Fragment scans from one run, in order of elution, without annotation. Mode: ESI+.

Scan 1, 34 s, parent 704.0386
Dominant (>25%) | 644.0078, 602.0202
Intermediate (5-25%) | 645.0109, 641.0109, 685.9824, 84.9620, 332.9605, 622.0137, 642.0090, 643.8864, 582.7927, 619.9161, 686.9671, 186.9693, 336.8351, 477.9804, 286.9394, 579.9460, 685.9086, 641.0697, 456.9884, 603.0202, 194.0331, 288.9979, 645.9904

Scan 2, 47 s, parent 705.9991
Dominant (>25%) | 644.0044
Intermediate (5-25%) | 622.0332, 379.8381, 191.0439, 290.9451, 694.7017, 165.0258, 363.8986, 685.9742, 455.9929, 337.2107, 409.8856, 414.0038, 542.8201, 269.9937, 699.6478, 391.9785, 539.0180, 424.8235, 543.0003, 371.9672, 525.8244, 582.0217, 666.9678, 472.8157, 498.0045, 575.7061, 602.0211, 603.0156, 372.9837, 397.9177, 465.8618, 645.0170, 679.9898, 696.5955, 703.9700

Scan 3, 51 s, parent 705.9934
Dominant (>25%) | 644.0095
Intermediate (5-25%) | 602.0284, 645.0140, 582.0356, 478.9777, 181.0160, 316.9529, 248.9243, 646.0325, 428.4429, 288.9258, 288.9447, 397.0416, 542.0168, 703.9833, 145.9989, 331.9492, 542.2761, 595.9466, 685.9319, 226.9245, 272.9435, 432.8116, 471.0483, 622.0359, 661.9286, 685.9750, 617.9804, 441.8592

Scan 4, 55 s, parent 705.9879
Dominant (>25%) | 644.0116, 602.0238
Intermediate (5-25%) | 645.0136, 316.9182, 191.9648, 254.9216, 84.9084, 285.9524, 393.9644, 603.0287, 703.9874, 310.9088, 353.9533, 330.9987, 578.0022, 604.7300, 643.8322, 562.0033, 577.9580, 647.0433, 342.9206, 270.9256, 522.0173, 540.0027, 643.8731, 681.8550, 659.9733, 644.9493, 657.9161
Minor (<5%) | 403.9572, 608.8530, 676.9308

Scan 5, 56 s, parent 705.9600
Dominant (>25%) | 644.0127, 602.0258
Intermediate (5-25%) | 645.0290, 497.9906, 556.8580, 354.9454, 582.0143, 507.9626, 521.9974, 619.9839, 267.9348, 269.9337, 668.8831, 489.9388, 594.6921, 603.3088, 310.9439, 425.2644, 455.9911, 645.6985
Minor (<5%) | 204.9734, 84.9585, 247.9922, 555.9944, 602.2125, 538.0159, 540.0099, 545.0065, 351.9558, 641.5258, 330.9457, 622.0225, 685.9838, 310.9975, 653.0837, 341.2729

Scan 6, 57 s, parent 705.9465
Dominant (>25%) | 644.0045
Intermediate (5-25%) | 602.0247, 645.0207, 309.9547, 506.4355, 685.9781, 84.0757, 84.9097, 674.7162, 373.9897, 657.9865, 229.0293, 564.0248, 649.9849, 80.9463, 618.9341, 625.3163, 226.0571, 509.9519, 528.9487, 582.0124, 643.8730, 677.9299, 329.9503, 643.9136, 86.9057, 566.7349
Minor (<5%) | 311.0007, 314.9481, 643.8038, 701.7485, 451.1690, 518.0200, 575.1514

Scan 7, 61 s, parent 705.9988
Dominant (>25%) | 644.0176, 645.0131, 602.0250
Intermediate (5-25%) | 620.1147, 84.9604, 685.9780, 529.9495, 468.8650, 86.0948, 335.0112, 373.9571, 590.8869, 645.9991, 125.0103, 310.9307, 311.9547, 332.9380, 645.9598, 518.0067, 557.9523, 622.8713, 477.9841, 643.7728, 658.9922, 496.9850, 509.9437, 678.7866, 688.0071, 269.9999, 370.8412, 460.9848, 582.0161, 444.8207, 703.9913

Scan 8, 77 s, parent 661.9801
Dominant (>25%) | 659.9918
Intermediate (5-25%) | 621.9741, 622.0316, 592.1985, 661.9883, 623.0305, 207.0187, 457.7343, 550.0784, 426.8261, 475.9113, 642.4999, 243.9451, 613.8432, 238.0453, 268.9026, 375.1588, 499.8682, 659.1953, 605.7719, 532.8040, 576.7886

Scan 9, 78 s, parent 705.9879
Dominant (>25%) | 705.9800, 644.0151, 602.0162
Intermediate (5-25%) | 582.0216, 685.9747, 250.9762, 271.9319, 562.0074, 207.0517, 82.9426, 607.9457, 195.9749, 457.9930, 84.9083, 409.7385, 455.9782, 622.0331, 270.9370, 361.7891, 582.7133
Minor (<5%) | 208.9654, 540.0026, 646.5535, 212.9139, 271.9935, 368.9559, 435.9849, 538.7112, 511.9644, 516.8379, 524.9276, 574.9696, 497.9982, 643.2010, 679.1147

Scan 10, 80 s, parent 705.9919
Dominant (>25%) | 644.0118, 602.0216
Intermediate (5-25%) | 538.0187, 551.7819, 318.9906, 314.9257, 497.7925, 578.8657, 603.0117, 600.3818, 86.0966, 562.0392, 393.9598, 292.9258, 519.9957, 271.9899, 540.0125, 191.9616, 617.9564, 448.7511, 452.8239, 582.0078, 245.9300, 477.9402, 551.8943, 577.8590, 639.9830, 331.9563, 498.0119, 645.0125, 476.8063, 633.9276

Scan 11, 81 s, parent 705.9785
Dominant (>25%) | 644.0096, 705.9805
Intermediate (5-25%) | 602.0264, 645.0187, 603.0171, 582.0359, 394.9729, 622.0216, 379.9661, 455.9375, 532.9371, 685.9744, 353.9541, 373.9627, 453.9919, 574.0204, 502.8635, 511.9388, 313.2068, 417.9720, 538.0010, 553.9338, 247.0241, 226.9787, 310.9991, 423.2237, 597.9591, 541.9777, 544.8414, 614.8292, 683.9877, 234.8930, 333.9490, 443.7459
Minor (<5%) | 634.7275

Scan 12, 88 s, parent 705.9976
Dominant (>25%) | 644.0151, 602.0176
Intermediate (5-25%) | 603.0335, 518.0143, 541.9972, 582.0034, 455.9799, 290.9106, 417.0268, 270.9233, 245.9359, 240.9480, 477.9902, 579.7121, 668.7247, 435.9737, 553.9525, 643.9574, 645.0049, 685.9642, 353.9577, 604.0441, 80.9407, 368.9004, 373.0867, 622.0349, 650.9967, 667.0598
Minor (<5%) | 577.1254, 632.7355, 646.0148

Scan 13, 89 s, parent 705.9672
Dominant (>25%) | 644.0126, 705.9757
Intermediate (5-25%) | 645.0203, 602.0202, 582.0151, 643.3507, 646.0709, 685.9672, 637.9086, 686.9722, 248.9876, 687.9049, 447.9130
Minor (<5%) | 518.0191, 351.9750, 566.8484, 331.9621, 393.9701, 457.9727, 475.9786, 451.2327, 549.1702, 589.0600, 636.6350, 685.0806, 248.9195, 376.9547, 538.0140, 583.0170, 605.8475, 525.7847, 645.4152, 285.9421, 534.9513, 644.2142

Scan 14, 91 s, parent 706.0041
Dominant (>25%) | 644.0087, 602.0172
Intermediate (5-25%) | 644.9979, 582.0361, 476.8120, 703.8981, 343.1814, 269.9317, 280.8563, 520.0045, 593.1255, 83.0586, 85.0833, 215.0505, 518.0022, 643.9075, 125.9883, 372.8891, 182.9708, 243.9372, 497.9940, 646.0032
Minor (<5%) | 353.0010, 362.8594, 393.9632, 657.9771, 267.9461, 331.9405, 398.0135, 577.9177, 686.8949, 84.9580, 396.9284, 290.9237, 453.9229, 685.9995

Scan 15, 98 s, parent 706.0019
Dominant (>25%) | 644.0105
Intermediate (5-25%) | 645.0104, 602.0191, 696.7225, 86.0973, 579.7828, 290.9349, 660.3181, 685.9819, 408.8250, 599.9471, 270.9233, 644.0884, 228.9080, 350.9477, 233.0075, 683.9857, 331.9533, 385.9514, 622.0331, 265.9441, 535.8562
Minor (<5%) | 190.9721, 600.7730, 309.9460, 476.0019, 541.9955, 553.2686, 307.9533, 413.9840, 498.0155, 582.0070, 671.5840, 272.9343, 393.9720, 535.7543

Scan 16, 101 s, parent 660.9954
Dominant (>25%) | 622.0328, 661.0004, 140.0736, 191.9489, 646.1982, 445.7197, 537.4985, 123.9929, 640.9517, 276.9042, 393.9420, 462.1445, 581.9948, 359.2441

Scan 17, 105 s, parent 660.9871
Dominant (>25%) | 660.9789, 659.4026, 597.0487, 583.0220, 470.9012, 525.5423, 430.8036, 268.9823, 468.8667, 380.9694, 616.9186, 644.9395, 272.8610, 457.7938, 403.0600, 584.7941, 623.0720, 542.0058

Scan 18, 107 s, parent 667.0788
Dominant (>25%) | 622.0299, 540.0070
Intermediate (5-25%) | 558.0338, 640.9950, 602.0137, 367.7946, 312.0079, 236.9822, 623.0514, 559.0364, 281.9043, 327.9533, 621.9559, 478.6801, 521.2077, 623.9182, 245.9226, 249.8966, 351.9624, 385.7976, 554.7603, 408.8078, 182.9695, 270.9312, 643.0717, 311.9445, 590.9183, 402.8848

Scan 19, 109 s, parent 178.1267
Dominant (>25%) | 119.0495, 91.0538, 158.9746
Intermediate (5-25%) | 77.0046, 151.0174, 155.9731, 125.9600, 135.9471

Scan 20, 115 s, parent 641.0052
Dominant (>25%) | 640.9963, 435.9880, 267.2357, 602.0142, 270.9156, 265.8368, 492.4874, 637.0177, 539.9995, 316.9367, 518.0095
Intermediate (5-25%) | 499.9869, 254.9797, 268.9262, 521.0003, 603.0213, 626.9249, 503.0008, 589.9252

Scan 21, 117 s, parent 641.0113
Dominant (>25%) | 641.0032, 308.1300
Intermediate (5-25%) | 612.9495, 602.0131, 243.9196, 498.0082, 507.8313, 519.9870, 246.9254, 329.9490, 521.9669, 236.9812, 547.1079, 596.6993, 286.9332, 415.9788, 504.7670, 288.9274, 373.9718, 518.0065, 592.6053, 507.7903, 300.9869

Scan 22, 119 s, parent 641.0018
Dominant (>25%) | 640.9997, 371.9736, 602.0233, 268.9392
Intermediate (5-25%) | 621.7114, 243.9404, 374.9563, 517.9985, 260.9453, 545.1374, 622.1666, 526.9037, 291.8826, 331.9506, 226.9152, 424.9657, 308.9287, 377.1545, 548.9796, 582.0408, 617.9602, 372.9819, 245.8758, 311.9380, 491.1891, 553.9454, 230.9259, 246.9100, 522.8062

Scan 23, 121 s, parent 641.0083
Dominant (>25%) | 602.0255, 582.0130, 603.0200, 175.1089, 541.2880, 522.8286, 341.1816
Intermediate (5-25%) | 212.9810, 428.9807, 246.9210, 201.9600, 312.9385, 373.9571, 478.9906, 254.9182, 274.9326, 333.9453, 538.9972, 580.9589, 506.9128, 613.3792

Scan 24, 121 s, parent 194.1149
Dominant (>25%) | 194.1181
Intermediate (5-25%) | 135.0436, 100.9458, 170.9673, 135.0039, 149.9588, 98.0198, 169.9805, 146.9999

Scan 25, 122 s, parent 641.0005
Dominant (>25%) | 640.9991, 602.0215
Intermediate (5-25%) | 209.9801, 495.9029, 637.9814, 140.0665, 212.9169, 514.9383, 136.0591, 562.0109, 578.9638, 212.9828, 268.9681, 336.9431, 202.9556, 270.9282, 575.9189, 358.9593, 206.9382, 314.9305, 158.0037, 242.9081, 270.8923, 325.3671, 599.9584, 638.9786, 351.9600, 598.1907, 254.9274, 415.0263, 603.0255, 270.9178, 323.9314, 384.0792, 540.0260, 310.9948

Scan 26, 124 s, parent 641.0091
Dominant (>25%) | 641.0072, 602.0266, 247.9286, 328.0072, 454.0032, 278.9209, 393.9612
Intermediate (5-25%) | 373.9793, 481.9779, 599.9527, 281.7924, 519.0159, 298.9471, 530.8010, 344.8141, 444.9920, 286.9405, 542.0085, 632.7554, 440.9081, 594.8214, 531.7995, 436.0449, 437.9661

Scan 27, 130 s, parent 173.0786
Dominant (>25%) | 173.0794
Intermediate (5-25%) | 80.9459, 150.0149, 84.9647, 126.9552, 88.9525, 140.0318, 90.9865, 167.9552, 171.0612, 130.0526

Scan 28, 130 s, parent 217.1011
Dominant (>25%) | 217.1045
Intermediate (5-25%) | 100.0723, 175.9802, 212.9306, 175.9393
Minor (<5%) | 84.9578

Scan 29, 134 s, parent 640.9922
Dominant (>25%) | 602.0231, 582.0270
Intermediate (5-25%) | 496.3293, 435.9873, 208.9213, 400.9563, 484.0385, 354.8978, 432.9820, 269.9962, 605.0383, 614.9349, 165.9828, 245.1109, 499.9965, 186.9601, 247.9426, 211.0438, 509.9383, 542.0102, 638.6246, 316.9471, 360.9771, 443.8042, 630.9808, 166.0028, 266.9644, 622.0460

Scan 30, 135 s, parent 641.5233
Dominant (>25%) | 602.0280, 212.9171, 603.0233, 393.0217, 641.5137, 638.0042, 435.9832, 281.9832, 329.9686, 542.0144, 351.9692, 501.9858, 148.9703, 332.9496, 230.9298, 444.8495, 552.7830, 601.9888, 248.9244, 248.9817, 298.1671, 539.9913, 580.9504, 268.9280, 389.9737, 437.9761, 557.1798, 579.9610
Intermediate (5-25%) | 637.9632, 461.9787, 617.9555, 415.9736, 424.0199

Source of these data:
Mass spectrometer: maXis
Study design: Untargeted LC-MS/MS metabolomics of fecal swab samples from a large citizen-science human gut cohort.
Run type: blank
Study: AmericanGut3K dataset
